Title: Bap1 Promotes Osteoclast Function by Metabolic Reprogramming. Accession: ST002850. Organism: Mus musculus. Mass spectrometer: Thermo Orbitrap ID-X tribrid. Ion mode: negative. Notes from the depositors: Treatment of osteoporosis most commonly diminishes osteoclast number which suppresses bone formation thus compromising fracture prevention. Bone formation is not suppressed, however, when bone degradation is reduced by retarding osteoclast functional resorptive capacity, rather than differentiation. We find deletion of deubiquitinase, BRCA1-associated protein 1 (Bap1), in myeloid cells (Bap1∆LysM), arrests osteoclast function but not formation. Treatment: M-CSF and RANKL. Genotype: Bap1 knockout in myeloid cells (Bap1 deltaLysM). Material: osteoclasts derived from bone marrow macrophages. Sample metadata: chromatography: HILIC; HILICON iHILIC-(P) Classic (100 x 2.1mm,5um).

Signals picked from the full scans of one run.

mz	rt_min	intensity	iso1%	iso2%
259.119	1.76	3.8e3	-	-
170.997	1.76	3.5e3	-	-
199.072	1.76	3.0e3	-	-
135.050	1.76	3.0e3	-	-
206.024	1.76	2.7e3	-	-
126.056	1.76	1.4e3	-	-
172.061	1.79	5.5e3	-	-
150.023	1.79	5.1e3	-	-
193.029	1.79	4.4e3	-	-
143.046	1.79	3.1e3	-	-
163.061	1.79	2.4e3	-	-
132.923	1.79	1.8e3	-	-
241.083	1.79	1.2e3	-	-
447.950	1.82	6.9e3	-	-
196.073	1.82	3.6e3	-	-
157.052	1.82	1.8e3	-	-
255.197	1.82	1.3e3	-	-
315.167	1.82	1.3e3	-	-
95.980	1.85	2.8e4	-	-
181.029	1.85	8.6e3	-	-
169.062	1.85	5.8e3	-	-
585.345	1.85	5.6e3	37	-
151.986	1.85	3.6e3	-	-
363.089	1.85	3.6e3	-	-
81.953	1.85	2.5e3	-	-
152.059	1.85	2.0e3	-	-
201.077	1.85	1.8e3	-	-
152.007	1.88	3.0e4	-	-
88.040	1.88	2.8e4	-	-
208.061	1.88	9.5e3	-	-
79.957	1.88	8.2e3	-	-
273.125	1.88	6.8e3	-	-
152.011	1.88	5.4e3	-	-
152.013	1.88	4.5e3	-	-
152.014	1.88	4.2e3	-	-
107.050	1.88	2.6e3	-	-
141.020	1.88	2.5e3	-	-
449.948	1.88	1.9e3	-	-
154.051	1.88	1.9e3	-	-
140.046	1.88	1.6e3	-	-
